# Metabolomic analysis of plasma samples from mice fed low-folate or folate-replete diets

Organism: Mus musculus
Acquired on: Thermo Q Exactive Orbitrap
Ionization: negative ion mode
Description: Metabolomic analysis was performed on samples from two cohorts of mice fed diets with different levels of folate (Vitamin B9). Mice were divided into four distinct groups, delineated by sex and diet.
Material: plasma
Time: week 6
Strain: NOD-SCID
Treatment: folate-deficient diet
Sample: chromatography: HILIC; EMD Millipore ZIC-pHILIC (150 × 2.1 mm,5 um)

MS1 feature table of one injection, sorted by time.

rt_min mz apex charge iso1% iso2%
3.49 291.091 1.4e5 - - -
3.49 267.091 5.8e4 - - -
3.49 325.185 4.8e4 - - -
3.49 187.008 4.0e4 - - -
3.51 401.158 2.5e5 - - -
3.51 125.025 7.2e4 - - -
3.51 104.072 6.1e4 - - -
3.51 425.103 5.2e4 - - -
3.51 218.997 4.7e4 - - -
3.53 210.089 8.2e4 - - -
3.53 102.056 4.4e4 - - -
3.53 275.936 3.8e4 - - -
3.55 183.067 3.6e5 1 8 -
3.55 231.078 1.5e5 1 14 -
3.55 430.127 9.1e4 - - -
3.55 284.089 8.4e4 - - -
3.55 139.077 6.5e4 - - -
3.55 319.133 6.4e4 - - -
3.57 162.961 4.8e4 - - -
3.57 282.984 4.5e4 - - -
3.59 139.007 3.7e5 - - -
3.59 276.932 1.1e5 - - -
3.59 145.051 9.4e4 - - -
3.61 343.163 1.2e5 - - -
3.61 220.977 8.8e4 - - -
3.61 186.057 5.9e4 - - -
3.63 237.092 5.8e4 - - -
3.63 227.068 5.7e4 - - -
3.65 180.034 3.6e5 1 6 -
3.65 88.049 4.5e4 - - -
3.65 193.062 4.5e4 - - -
3.65 100.041 4.0e4 - - -
3.65 152.047 3.8e4 - - -
3.65 161.082 3.8e4 - - -
3.67 147.067 1.2e5 - - -
3.67 137.036 8.6e4 - - -
3.67 264.001 4.6e4 - - -
3.69 358.881 6.8e4 - - -
3.69 174.955 4.2e4 - - -
3.69 168.031 4.2e4 - - -
3.71 337.899 4.5e4 - - -
3.73 411.124 3.2e5 - - -
3.73 202.109 1.6e5 - - -
3.73 255.089 1.1e5 - - -
3.73 204.914 3.9e4 - - -
3.75 203.998 3.8e5 1 5 -
3.75 414.097 1.3e5 1 18 28
3.75 238.076 5.0e4 - - -
3.75 138.056 4.9e4 - - -
3.75 203.104 4.2e4 - - -
3.77 154.948 3.2e5 - - -
3.77 298.914 1.1e5 - - -
3.77 396.866 4.7e4 - - -
3.77 410.042 4.0e4 - - -
3.79 203.003 3.6e5 1 8 -
3.79 177.023 1.4e5 - - -
3.79 229.120 1.3e5 - - -
3.79 233.013 9.7e4 - - -
3.79 188.940 4.0e4 - - -
3.81 232.925 1.2e5 - - -
3.81 280.904 7.9e4 - - -
3.81 412.128 7.0e4 - - -
3.81 192.982 5.9e4 - - -
3.83 173.958 6.6e4 - - -
3.83 241.977 4.0e4 - - -
3.85 170.997 3.7e5 - - -
3.85 191.083 3.4e5 1 10 -
3.85 210.045 4.7e4 - - -
3.85 289.076 4.1e4 - - -
3.89 279.996 2.2e5 - - -
3.89 320.896 6.1e4 - - -
3.89 149.025 4.6e4 - - -
3.89 197.013 4.6e4 - - -
3.89 378.033 4.3e4 - - -
3.89 263.040 4.3e4 - - -
3.89 140.979 4.0e4 - - -
3.91 111.020 4.4e5 - - -
3.91 309.102 7.8e4 - - -
3.91 202.019 6.1e4 - - -
3.95 195.034 9.1e4 - - -
3.95 226.049 8.8e4 - - -
3.97 125.900 1.2e5 - - -
3.97 158.062 9.5e4 - - -
3.97 251.079 6.7e4 - - -
3.97 181.088 5.8e4 - - -
3.97 172.098 4.4e4 - - -
3.97 173.083 4.0e4 - - -
3.99 109.041 1.1e5 - - -
3.99 132.057 8.3e4 - - -
3.99 133.030 6.8e4 - - -
3.99 613.222 5.7e4 - - -
3.99 111.045 4.5e4 - - -
3.99 136.041 4.4e4 - - -
3.99 148.052 3.9e4 - - -
4.00 212.083 1.6e5 - - -
4.00 211.917 9.8e4 - - -
4.00 120.997 4.6e4 - - -
4.00 221.183 4.0e4 - - -
4.00 120.046 3.9e4 - - -
4.00 423.029 3.8e4 - - -
